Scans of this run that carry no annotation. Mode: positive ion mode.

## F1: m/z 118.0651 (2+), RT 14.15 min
58.065/3
59.073/1
72.081/1
76.928/9
77.039/3
86.096/17
91.054/5
95.049/15
100.112/2
101.120/4
105.045/13
118.065/100

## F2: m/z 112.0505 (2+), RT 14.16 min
69.045/3
94.040/1
95.024/9
112.051/100

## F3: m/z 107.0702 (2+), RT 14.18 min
77.039/2
79.054/100
89.060/10
95.049/5
105.045/4

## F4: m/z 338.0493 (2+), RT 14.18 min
52.206/4
54.303/4
58.967/4
60.319/4
66.572/4
68.167/5
71.037/28
73.034/6
73.629/5
76.276/4
80.948/41
82.642/4
91.964/5
125.739/5
130.065/100
133.520/5
154.086/8
155.090/10
182.082/22
183.084/18
210.050/20
217.027/11
218.011/7
281.137/5
287.973/5
303.726/5

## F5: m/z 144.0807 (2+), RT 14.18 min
84.044/3
98.060/2
99.044/1
103.054/29
117.070/4
126.055/1
144.081/100
155.060/1

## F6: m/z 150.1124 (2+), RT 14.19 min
70.065/12
79.054/7
80.058/15
88.076/23
93.070/2
94.073/4
103.054/6
104.058/49
106.086/3
107.049/7
108.053/26
114.091/7
122.068/4
126.972/1
132.053/5
132.102/45
150.113/100

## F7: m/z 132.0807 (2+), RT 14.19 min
86.096/100
90.903/3
102.091/3
104.058/8
117.057/3
132.081/28

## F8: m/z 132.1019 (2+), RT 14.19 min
86.096/100
90.903/2
102.091/2
104.058/7
117.057/2
132.102/5

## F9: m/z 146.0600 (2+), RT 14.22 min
58.065/6
72.081/100
75.092/8
84.081/3
91.054/3
112.112/24
118.065/81
129.139/17
146.060/40

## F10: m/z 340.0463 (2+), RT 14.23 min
50.595/7
52.613/7
53.017/8
53.746/7
58.956/7
70.065/8
71.037/42
71.417/7
73.034/54
73.497/7
73.925/8
80.948/79
82.945/51
86.096/9
88.076/8
96.003/8
96.391/10
98.774/8
110.299/8
112.750/9
118.632/10
120.081/17
127.832/9
130.065/100
156.050/9
157.501/10
164.035/10
169.325/8
169.355/8
179.041/15
192.382/9
194.012/16
210.050/39
287.174/10
328.964/13

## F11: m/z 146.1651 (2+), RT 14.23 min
58.065/6
72.081/100
75.092/8
84.081/3
112.112/25
118.065/68
129.139/17
146.165/19

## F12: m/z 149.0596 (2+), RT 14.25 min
79.054/41
93.070/10
103.054/100
105.070/3
107.049/62
121.065/8
131.049/13
149.060/7

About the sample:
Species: Mus musculus
MS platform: Thermo Exactive Plus Orbitrap
Genotype: wild type
Time: 9 h
Material: bone marrow-derived macrophages
Treatment: medium control (no LPS, complete medium)
Method: HILIC, positive mode
This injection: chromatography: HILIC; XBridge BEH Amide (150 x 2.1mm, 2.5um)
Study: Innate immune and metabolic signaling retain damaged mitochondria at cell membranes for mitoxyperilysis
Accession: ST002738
